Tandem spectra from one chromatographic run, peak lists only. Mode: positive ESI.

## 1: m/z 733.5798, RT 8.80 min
mass|Intensity
135.0926|4
149.1101|4
163.1259|5
175.1261|2
177.1432|3
195.1188|6
209.1368|2
215.1643|3
221.1414|3
247.1520|3
249.1694|4
263.1870|2
275.1879|2
321.2501|3
339.2592|8
340.2644|2
341.2752|5
357.2702|100
358.2731|27
359.2851|28
360.2899|5
375.2836|6
715.5682|15
716.5708|10
717.5784|2
733.5765|2

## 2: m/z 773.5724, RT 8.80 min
mass|Intensity
121.0463|1
149.1098|1
161.1114|1
175.1089|1
196.1284|1
255.1923|1
263.1894|1
357.2679|4
358.2720|3
359.2895|2
415.2769|20
416.2790|7
433.2871|2
637.4204|1
712.5909|1
715.5731|1
716.5724|1
733.5780|1
734.5978|1
754.6085|1
769.5206|1
769.6791|1
770.1169|1
770.6169|1
771.3934|1
771.5352|1
771.6691|1
773.5717|100

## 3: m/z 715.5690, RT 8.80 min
mass|Intensity
95.0555|8
121.0758|5
135.0928|17
147.0950|11
149.1096|15
161.1099|8
163.1258|13
175.1274|5
177.1426|7
189.1485|5
195.1205|9
203.1617|10
215.1615|6
221.1375|8
235.1537|7
263.1878|7
277.2106|6
323.2597|10
339.2615|9
341.2746|9
357.2686|100
358.2745|24
359.2842|49
360.2962|6
412.2778|6
416.3107|8
712.5593|5
715.5701|64

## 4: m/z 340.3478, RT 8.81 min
mass|Intensity
81.0374|2
83.0546|5
86.0285|2
88.0474|1
95.0570|2
97.0733|6
102.0627|2
109.0734|3
110.0762|1
111.0891|4
114.0647|4
116.0819|1
122.0856|1
123.0906|1
128.0842|2
135.0925|1
139.0874|1
142.0993|1
156.1176|2
167.1252|2
184.1485|4
191.1609|1
303.2964|6
304.2983|2
321.3058|10
322.3077|4
338.3322|38
340.3480|100

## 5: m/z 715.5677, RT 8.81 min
mass|Intensity
121.0760|8
135.0928|22
147.0957|10
149.1095|23
159.0960|10
163.1261|23
167.0873|9
181.1027|8
195.1200|27
249.1681|11
255.1938|8
263.1852|15
323.2641|10
324.2715|9
341.2774|23
357.2701|100
358.2735|41
359.2856|73
360.2870|13
414.3130|19
416.3097|67
417.3152|12
613.5194|9
694.5833|11
695.5751|12
712.5672|10
713.5743|12
715.5640|96

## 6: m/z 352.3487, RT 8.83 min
mass|Intensity
94.0470|4
105.0399|3
108.0284|3
114.0657|4
122.0330|3
139.0272|5
139.0906|5
139.9631|3
147.0926|3
175.1270|3
177.1086|3
181.0642|5
193.0651|3
193.1078|3
195.1266|4
213.0549|3
217.1423|4
219.1546|3
223.1435|3
233.0981|5
240.0824|6
251.1850|4
277.1336|4
280.1240|3
295.1854|3
307.2318|4
350.1946|6
352.3483|100

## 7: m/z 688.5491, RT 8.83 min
mass|Intensity
135.0932|7
147.0930|6
163.1264|11
201.1095|6
215.1608|11
235.0833|5
239.1614|6
240.1608|5
243.1642|7
252.1446|10
321.2464|18
322.2540|7
323.1377|8
339.2591|18
340.2636|10
374.2890|5
414.2935|100
415.2984|34
416.3151|10
463.3595|8
548.4649|6
625.4219|8
685.4466|15
685.4974|6
685.5367|9
686.2046|11
686.5176|7
686.5704|7

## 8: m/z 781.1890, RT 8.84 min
mass|Intensity
117.0652|4
133.0620|3
147.9790|3
179.0481|3
207.0133|5
225.0247|3
266.9863|3
281.0383|5
297.0719|3
299.0482|3
300.0559|3
325.1646|3
355.0743|4
356.0658|4
357.0620|5
359.0175|3
372.0967|4
373.0939|4
374.0907|5
446.1211|3
447.1166|4
613.4913|3
625.4097|3
777.5735|3
777.6098|4
778.5597|3
779.5883|7
781.1907|100

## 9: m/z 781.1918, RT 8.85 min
mass|Intensity
115.0500|2
149.0200|2
207.0132|3
266.9860|3
268.9854|2
276.1420|2
281.0372|3
297.0679|2
299.0503|5
325.9800|2
341.0098|2
351.1722|2
355.0611|2
356.0595|4
357.0513|2
371.0905|4
372.0944|6
373.0916|3
429.0786|2
445.1107|2
446.1141|3
447.1205|2
448.1081|2
504.1016|2
778.5605|2
778.5995|2
779.6351|2
781.1890|100

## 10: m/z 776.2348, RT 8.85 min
mass|Intensity
149.0229|13
207.0159|30
223.0491|25
225.0262|14
233.1577|11
265.0070|18
266.9837|40
267.9876|26
268.9857|14
281.0401|50
285.9923|10
286.9937|13
299.0536|41
301.0438|17
341.0094|30
355.0601|90
356.0590|22
357.0579|21
359.0196|26
371.0919|100
372.1036|24
373.0869|17
445.1167|22
446.1122|18
503.1008|14
772.6140|11
773.5842|18
774.5698|25

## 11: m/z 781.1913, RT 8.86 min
mass|Intensity
122.0698|2
147.0416|2
157.1039|2
163.0574|2
207.0792|2
223.0475|3
224.0481|2
266.9846|5
278.9591|2
282.0348|2
297.0683|3
299.0486|2
300.0501|2
301.0508|3
355.0602|4
356.0600|3
357.0591|3
359.0178|2
371.0934|8
372.0947|4
373.0860|4
431.0830|4
445.1163|3
446.1374|2
777.6293|3
778.5749|2
779.6490|3
781.1911|100

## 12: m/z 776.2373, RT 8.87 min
mass|Intensity
147.0457|20
207.0196|27
223.0474|39
225.0253|27
266.9842|28
281.0386|77
282.0386|39
283.0280|21
284.9958|49
299.0528|27
300.0478|19
301.2387|25
341.0086|30
355.0624|100
356.0603|37
371.0932|93
372.0891|40
373.0900|23
415.0320|17
429.0894|22
445.1233|44
446.1132|20
447.1179|19
503.1198|21
772.6063|22
773.4855|19
773.5693|44
774.5876|23

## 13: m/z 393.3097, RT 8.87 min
mass|Intensity
80.9168|6
95.0571|5
127.0485|8
138.1046|7
143.0782|7
158.9474|10
159.0676|6
161.0777|6
164.0609|6
165.0320|6
179.0692|6
189.8539|6
193.0706|11
209.0088|9
209.0599|8
209.1165|9
247.1147|6
250.1664|9
253.1445|12
268.1666|25
269.1687|13
317.1045|6
331.2415|12
332.2067|6
333.1533|9
334.1280|6
337.1556|8
393.3071|100

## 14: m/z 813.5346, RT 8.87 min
mass|Intensity
95.0584|2
178.9840|2
186.1117|3
264.2596|4
400.2438|2
409.2813|3
423.2342|2
514.8071|2
515.3513|2
547.3615|2
616.6016|2
711.5049|3
739.7744|3
753.5104|5
755.5085|3
792.6531|3
796.6703|2
797.6633|2
809.4863|2
809.5859|2
810.6446|3
811.3322|3
811.3899|3
811.4446|2
811.5131|3
811.5959|4
811.6840|2
813.5344|100

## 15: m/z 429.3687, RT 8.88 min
mass|Intensity
83.0542|10
145.0433|10
149.0438|9
149.0755|23
150.0793|10
163.0915|39
165.0733|93
165.1413|10
178.0808|9
184.8717|21
185.0793|10
189.1078|17
190.0804|9
191.0877|13
205.1026|19
209.0630|17
211.1305|11
215.0405|11
220.1287|10
267.1089|11
291.1023|10
353.1113|12
409.3230|9
411.2163|10
427.1592|13
427.2400|47
427.2985|20
429.3662|100

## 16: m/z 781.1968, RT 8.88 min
mass|Intensity
135.0911|5
149.0210|6
201.1081|4
218.0041|4
222.1114|6
233.1562|4
238.1883|4
335.2111|5
341.0161|4
367.0712|4
371.0892|5
372.0886|6
480.1849|4
504.1204|8
526.2470|5
617.4830|5
662.4461|6
722.5591|7
745.5795|5
767.6148|6
767.6470|7
777.3522|5
777.4670|4
777.5519|6
778.4847|5
778.5493|6
779.6118|10
781.1919|100

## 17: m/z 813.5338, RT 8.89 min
mass|Intensity
117.0665|7
123.0163|11
153.0673|4
177.0678|6
178.1079|5
264.2578|14
277.1351|5
359.2210|6
373.2619|5
423.3694|6
443.3493|5
476.2763|6
482.2915|6
557.4525|6
616.6008|6
634.6218|9
649.4478|5
650.6421|5
673.4949|7
753.5038|9
809.5289|6
810.2106|6
810.5283|11
810.5992|7
811.5131|7
811.5667|6
811.6860|5
813.5398|100

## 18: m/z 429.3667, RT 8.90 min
mass|Intensity
83.0576|3
131.0588|3
135.0566|5
138.0793|2
149.0756|3
159.0949|2
163.0907|5
165.0699|40
166.0739|2
174.1166|2
175.0984|5
176.0654|3
177.0725|10
187.0882|5
188.1022|2
190.0797|2
192.0919|4
203.1323|3
205.1023|7
219.1289|4
234.1436|2
255.1090|2
275.1906|2
412.3605|4
427.1889|4
427.2177|11
427.2890|2
429.3664|100

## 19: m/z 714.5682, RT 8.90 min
mass|Intensity
76.0099|4
145.0757|4
147.0968|4
161.1074|7
187.1281|4
215.1624|8
217.1765|5
243.1933|5
252.1445|3
255.1971|3
321.2388|6
323.2537|4
339.2581|15
340.2683|3
341.2684|3
412.2884|4
414.2941|100
415.3001|28
416.3080|15
520.5108|4
538.5177|7
556.5287|7
696.5557|6
696.5926|5
711.4646|5
711.7195|4
712.3736|4
712.5692|5

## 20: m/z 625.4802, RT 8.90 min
mass|Intensity
186.9458|3
225.9157|3
227.9114|3
228.8966|2
229.9052|2
267.9285|2
289.9306|4
290.9142|3
311.9347|2
351.9467|2
393.9621|4
540.0042|8
558.0174|4
622.0306|100
623.0338|23
623.4594|3
625.4805|16

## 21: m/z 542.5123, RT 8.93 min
mass|Intensity
81.0400|3
123.0920|4
142.9133|3
143.0052|3
147.0196|3
219.1933|4
226.2395|4
238.2351|8
239.2347|3
240.2541|10
252.2547|5
253.2568|5
254.2327|8
255.2341|3
256.2481|6
269.2651|3
270.2656|26
271.2100|3
285.2910|3
312.2739|5
488.4745|5
506.4888|16
507.4934|4
524.5024|80
525.4988|30
526.4979|7
539.2532|6
542.5133|100

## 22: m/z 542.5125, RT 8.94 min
mass|Intensity
83.0546|4
123.0132|4
123.0936|3
135.0962|5
149.1070|3
156.1528|4
167.1231|3
226.2355|5
238.2375|5
239.2451|3
240.2511|6
252.2517|22
254.2293|4
256.2477|8
270.2641|22
271.2720|4
288.2741|5
308.2789|3
312.2719|4
506.4880|16
507.4942|5
522.4948|3
524.5018|67
525.5058|21
526.5123|7
539.3099|3
540.5161|3
542.5146|100

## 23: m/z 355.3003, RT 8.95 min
mass|Intensity
95.0553|4
125.0724|4
133.0459|3
133.0766|5
147.0942|6
151.0876|4
161.9494|3
171.0701|6
172.0715|3
173.0879|4
181.0698|3
185.0889|9
186.0936|7
187.1040|35
188.1069|8
198.8195|4
211.1270|3
213.1177|3
267.1080|3
269.9928|3
279.2109|3
297.0816|3
328.0414|4
340.2842|11
350.3873|3
353.1768|5
353.3480|3
355.2996|100

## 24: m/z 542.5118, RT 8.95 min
mass|Intensity
123.0149|4
147.0826|4
212.2277|3
219.2089|3
224.0533|4
238.2385|10
252.2518|16
254.2375|5
256.2500|22
257.2518|3
270.2641|31
271.2672|6
280.2574|4
283.2620|4
288.2782|5
326.9490|4
390.2022|4
446.3843|3
451.3051|4
482.4475|7
506.4881|18
507.4908|10
522.4796|4
524.5033|81
525.5053|25
526.5117|8
540.4305|5
542.5115|100

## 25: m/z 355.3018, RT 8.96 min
mass|Intensity
85.0695|4
109.0717|7
119.0633|4
120.0639|5
121.0773|5
123.0870|4
147.0925|4
169.0619|5
169.0789|4
175.1292|4
176.0639|4
179.0502|4
182.1387|4
186.1004|7
187.1026|20
191.0836|5
199.0096|4
200.1001|4
223.0724|6
224.0817|5
247.2318|4
293.1633|6
331.2690|4
337.1982|5
353.1432|9
353.1839|7
353.2192|7
355.3024|100

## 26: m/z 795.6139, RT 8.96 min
mass|Intensity
101.0652|12
175.1207|9
221.1398|8
229.1347|9
233.1588|8
281.1833|8
295.2335|8
322.2596|7
357.2701|57
358.2767|15
385.3032|100
386.3040|30
438.2892|11
439.1868|10
508.2436|8
554.3777|10
564.4890|8
621.4142|7
623.4626|8
625.4784|9
676.4537|9
742.5821|10
759.5482|7
759.6070|9
792.5048|16
793.5933|16
793.6391|8
795.6099|35

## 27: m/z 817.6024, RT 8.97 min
mass|Intensity
185.0865|13
195.1274|10
209.1319|9
221.1003|10
242.8155|9
272.8145|9
293.1624|10
369.1605|10
383.8907|9
389.1942|10
402.2248|10
415.2719|13
425.2937|51
436.3226|10
531.3528|11
680.4861|11
698.4918|15
752.6766|11
779.6666|11
795.0967|13
813.5355|32
813.6022|14
814.5383|67
815.5378|33
815.6121|17
815.6690|9
815.7162|10
817.5968|100

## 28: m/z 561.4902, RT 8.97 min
mass|Intensity
93.0434|21
109.0707|22
119.0641|13
146.0802|12
147.1001|14
179.1252|12
216.1686|12
219.1150|13
221.1454|18
236.1281|14
259.1954|12
262.2434|17
277.1007|16
279.2711|13
281.2784|16
282.2724|18
294.2651|18
295.1869|15
304.2117|17
310.2957|79
459.3756|16
542.4865|27
558.5356|14
559.1210|17
559.2676|20
559.4672|54
559.5524|14
561.4843|100

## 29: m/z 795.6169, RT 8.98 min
mass|Intensity
149.1098|8
175.1104|17
187.1322|9
189.1405|8
235.1479|9
243.2047|9
249.1736|12
303.2173|8
339.2619|20
357.2704|43
358.2681|9
375.2840|8
385.3027|100
386.3029|37
387.3040|9
438.2841|8
525.3553|10
625.4785|14
741.5782|26
742.5762|8
759.5953|16
760.5959|26
777.6257|17
778.5980|14
791.5760|12
792.5651|8
793.5757|16
795.6105|21

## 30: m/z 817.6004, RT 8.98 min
mass|Intensity
162.8915|5
209.0613|6
247.1483|6
279.1470|5
299.2471|5
335.2531|4
357.2639|6
415.2692|10
416.2743|6
425.2999|33
426.2959|8
465.3090|12
501.3705|5
651.5177|7
686.5509|6
727.4422|5
753.5153|6
780.0154|6
797.6815|5
813.5403|8
813.5986|10
814.5336|14
815.4733|7
815.5541|13
815.6371|6
815.8221|5
815.8897|5
817.5996|100

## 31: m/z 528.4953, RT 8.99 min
mass|Intensity
95.0610|8
120.9406|8
217.9811|8
237.0969|8
238.2415|30
256.2462|20
258.2572|8
268.1463|8
272.2427|10
283.0944|13
292.1870|8
311.1407|11
312.2388|9
353.1452|8
393.1517|8
443.1762|9
452.2393|8
469.2589|14
474.4629|8
487.2116|10
492.4713|9
510.4870|100
511.4895|42
525.2363|11
525.3085|8
526.2921|16
526.5118|9
528.4966|69

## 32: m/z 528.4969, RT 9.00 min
mass|Intensity
123.0146|11
189.0368|5
197.0621|8
209.0603|7
219.1182|5
226.2373|5
238.2350|8
255.1100|7
256.2478|20
257.2516|12
267.1027|7
272.2432|12
312.2481|6
313.2519|7
457.3189|7
458.4182|5
467.2477|5
492.4637|9
506.9164|5
510.4872|100
511.4832|38
512.4902|7
525.2572|9
526.2939|8
526.3879|6
526.4635|7
526.5147|5
528.4977|71

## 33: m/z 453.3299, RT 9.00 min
mass|Intensity
81.0394|8
121.0836|10
123.0553|7
124.0677|7
125.1084|6
152.0247|7
177.0651|9
182.1046|8
183.0199|8
187.0170|78
188.0212|7
236.1163|6
251.1185|6
253.1286|11
265.0870|9
265.1573|6
281.0844|7
317.9356|7
321.1240|7
327.1433|6
333.1796|7
361.2339|7
371.2823|6
379.1588|6
407.2350|6
410.1354|7
451.2097|14
453.3303|100

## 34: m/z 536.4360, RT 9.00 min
mass|Intensity
81.0400|18
93.0376|13
123.0896|12
134.0793|15
135.0907|12
137.1112|14
143.0629|17
145.0776|19
147.0953|26
149.1120|11
169.0819|14
173.1145|17
175.1277|14
187.1296|11
196.1052|15
197.1169|11
203.1591|13
211.1239|10
241.1808|12
262.2329|15
263.2430|10
267.1944|12
355.0586|10
444.3708|62
445.3819|14
534.3019|11
534.4160|17
536.4320|100

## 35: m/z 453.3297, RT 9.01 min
mass|Intensity
109.0748|2
137.0335|3
174.0930|3
179.0845|2
180.0549|2
187.0180|45
188.0188|3
189.0240|3
189.1497|2
191.0831|3
195.0409|3
197.0572|3
205.0244|3
209.0565|4
210.0725|3
241.0575|4
251.0816|3
265.1258|3
281.1306|3
317.1907|4
324.1397|3
367.3269|4
391.1735|4
415.2795|3
451.1983|5
451.2243|4
451.2984|4
453.3288|100

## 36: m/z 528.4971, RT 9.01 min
mass|Intensity
133.0406|11
137.0349|9
155.0415|11
184.9979|11
197.0578|14
201.0322|9
208.0822|10
221.0916|10
232.1904|10
238.2129|9
238.2372|49
239.2468|9
256.2472|46
257.2443|16
289.1339|10
325.1520|9
327.1358|12
361.1922|11
369.1891|11
395.0975|10
433.2802|9
443.3143|11
457.3229|22
510.3934|10
510.4872|100
511.4908|26
512.4910|21
528.4946|64

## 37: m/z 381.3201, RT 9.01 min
mass|Intensity
123.0132|8
124.9930|3
128.9319|4
137.0328|6
171.0693|4
172.0844|4
173.0843|5
174.0945|6
177.0753|4
183.0468|3
186.0943|6
187.1034|47
188.1089|7
193.0629|6
197.0914|5
199.1058|7
233.0986|4
247.2246|6
260.1709|3
267.1047|3
308.1639|3
325.1595|4
345.2245|4
366.2917|4
379.1609|4
379.1968|6
379.2814|4
381.3190|100

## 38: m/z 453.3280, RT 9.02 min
mass|Intensity
104.9658|3
121.0762|2
123.0567|3
137.0725|2
151.1318|3
183.0421|2
185.1001|2
187.0177|54
188.0268|4
193.0660|3
209.0668|2
221.0962|2
251.1070|5
255.0957|2
278.1323|2
325.1231|3
351.1693|6
355.1614|2
387.1857|2
393.1779|3
419.1935|2
436.4078|3
451.0084|2
451.1846|6
451.2254|6
451.2704|3
451.3731|2
453.3305|100

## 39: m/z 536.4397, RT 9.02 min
mass|Intensity
119.0610|10
121.0751|11
133.0782|10
147.1004|15
159.0971|11
168.0774|9
169.0789|8
171.0923|13
177.1449|10
181.0689|16
197.0597|10
197.1205|12
209.1137|14
239.0773|9
251.1308|9
264.2572|11
269.2077|9
282.2650|12
293.2145|14
307.2297|10
359.2546|11
365.1831|9
399.2946|13
444.3708|75
445.3857|11
473.3918|9
533.3532|9
536.4353|100

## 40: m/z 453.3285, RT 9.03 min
mass|Intensity
123.0152|1
137.1060|1
141.1053|1
149.1107|1
177.0743|1
182.0702|1
183.0226|2
187.0175|42
188.0258|5
189.0232|1
209.0627|2
211.1507|1
229.1671|1
235.0838|2
251.0677|1
293.1723|1
302.8153|1
308.1392|1
319.9485|1
325.1540|1
327.1288|1
351.2065|1
411.3019|1
415.2669|1
451.1932|2
451.2232|5
451.2647|3
453.3307|100

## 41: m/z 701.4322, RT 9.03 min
mass|Intensity
87.0125|3
108.0581|3
116.0135|2
121.0779|2
168.0176|2
204.0672|4
225.0543|3
253.1381|3
302.1587|3
312.2044|4
323.2312|3
329.1678|2
337.2333|2
360.2477|3
409.1781|2
418.1401|3
433.2781|3
494.8269|3
635.3821|2
667.4932|2
670.4073|3
680.6170|5
681.5947|8
698.5942|3
699.4218|4
699.4947|6
699.5781|6
701.4324|100

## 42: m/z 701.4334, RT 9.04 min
mass|Intensity
102.0727|2
133.0612|2
155.0453|2
178.0762|2
207.0154|3
321.1723|2
347.2048|2
351.2043|2
403.2531|3
416.3135|3
467.4499|2
522.5134|2
532.5329|2
540.5284|3
615.5335|2
644.5425|2
680.5912|2
681.4647|2
681.6003|3
682.6261|2
698.4741|3
698.5903|2
698.9904|3
699.4205|2
699.4934|5
699.5394|4
699.6179|2
701.4326|100

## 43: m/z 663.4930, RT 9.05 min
mass|Intensity
137.1134|2
147.0197|2
164.1388|3
177.1416|2
195.0832|2
238.0977|2
307.6937|3
334.2226|4
364.3045|3
382.3451|3
389.1924|3
421.2626|11
422.2673|4
430.3080|3
466.3789|2
531.3339|2
574.4833|3
576.4545|8
577.4557|4
602.5046|3
623.4702|3
645.4966|2
660.3476|3
661.3173|3
661.4398|6
661.4888|4
661.5482|5
663.4925|100

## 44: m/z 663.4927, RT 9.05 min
mass|Intensity
130.0584|2
146.0693|2
197.1321|2
217.1031|2
233.1354|2
282.1599|2
291.2104|2
334.2182|1
357.2691|2
362.3141|1
369.2650|2
382.2146|2
382.3332|4
410.2227|2
414.0331|2
421.2625|6
439.2177|2
463.3429|1
493.2798|2
555.9382|1
576.4623|5
641.9355|2
660.5283|6
660.6817|2
661.3447|2
661.4286|3
661.5164|2
663.4922|100

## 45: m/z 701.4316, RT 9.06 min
mass|Intensity
117.0655|7
123.0168|5
137.0756|4
161.1124|5
181.0625|6
195.0802|4
207.0231|5
235.1175|5
256.2515|7
284.2788|6
299.0541|7
306.2260|4
311.2210|4
403.2561|5
414.3030|5
415.2946|5
522.5223|5
540.5267|8
541.5364|5
609.5530|5
641.5356|5
680.5786|5
681.5926|7
697.7629|7
698.5658|5
699.4936|9
699.5454|4
701.4297|100

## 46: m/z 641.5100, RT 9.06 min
mass|Intensity
106.0207|17
135.0916|12
145.0378|26
164.0497|13
209.0602|11
237.2046|100
266.2335|31
294.2295|45
295.2355|15
312.2423|22
330.2569|19
336.2889|15
338.3064|36
344.2172|23
355.2525|15
374.2776|11
381.2651|20
399.2780|30
536.4604|13
603.4312|14
605.4572|18
606.4429|18
623.5056|31
624.5014|19
638.5964|18
639.3125|11
639.5845|38
641.5136|29

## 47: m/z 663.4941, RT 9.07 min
mass|Intensity
129.0798|2
203.0425|1
264.1420|1
267.1612|1
280.6908|1
291.1095|1
334.2209|2
357.2672|1
362.3093|2
364.3311|1
380.3239|2
382.3393|4
383.1351|1
418.2552|1
421.2624|3
463.3624|1
530.4476|2
554.8205|1
576.4491|2
577.4577|2
645.4922|4
646.4825|2
649.6694|1
660.5223|4
661.3028|1
661.4661|2
661.5511|2
663.4930|100

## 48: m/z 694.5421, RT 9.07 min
mass|Intensity
119.0570|5
121.0758|5
145.0784|11
147.0905|6
158.0601|5
159.0966|4
161.1112|6
173.1131|9
175.1328|4
189.1057|4
190.1514|6
201.1437|10
214.1005|4
321.2526|8
322.2464|4
339.2559|8
340.2589|4
414.2939|100
415.2967|28
656.4930|4
676.5693|8
679.5780|4
691.5366|5
691.9593|5
692.4031|5
692.4676|5
692.5739|4
694.5389|11

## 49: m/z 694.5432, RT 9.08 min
mass|Intensity
76.0070|4
121.0763|4
131.0613|2
147.0940|4
158.0603|3
161.1143|2
171.0977|4
183.0999|3
187.1315|3
189.1402|2
199.1311|3
201.1443|6
211.1306|3
215.1611|3
257.1740|3
321.2444|3
322.2516|3
332.2126|3
339.2583|11
340.2621|6
414.2941|100
415.2982|37
416.3022|4
676.5804|3
692.5479|4
692.7242|3
694.5377|6

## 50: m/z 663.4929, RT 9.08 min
mass|Intensity
81.0379|3
137.0341|2
139.0500|2
165.0773|2
179.0863|2
323.1509|2
334.2218|2
357.2747|3
360.2609|2
364.3197|2
382.3458|2
409.2184|2
421.2653|12
442.2664|2
547.4938|2
551.3326|2
576.4589|8
577.4578|3
627.4313|2
659.5292|2
660.4026|2
660.4347|2
660.5266|3
661.3170|2
661.4226|2
661.5207|3
661.5416|3
663.4939|100

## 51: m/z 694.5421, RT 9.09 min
mass|Intensity
76.0062|3
80.9166|2
81.0374|2
133.0755|3
135.0938|4
158.0600|5
159.0944|2
161.1111|6
175.1260|4
185.1118|3
190.1445|2
201.1469|3
203.1261|2
211.1306|2
213.1434|3
238.1292|2
252.1426|3
255.1947|3
321.2480|9
332.2138|2
339.2592|11
340.2645|3
414.2939|100
415.2978|35
416.2971|8
676.5605|3
678.5769|2
694.5424|7

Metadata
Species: Homo sapiens
MS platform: maXis
This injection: material: feces on swab; treatment: storage in 95% ethanol
Dataset: 20200205 FecalKit LCMS Evaluation
Keywords: fecal, swabs
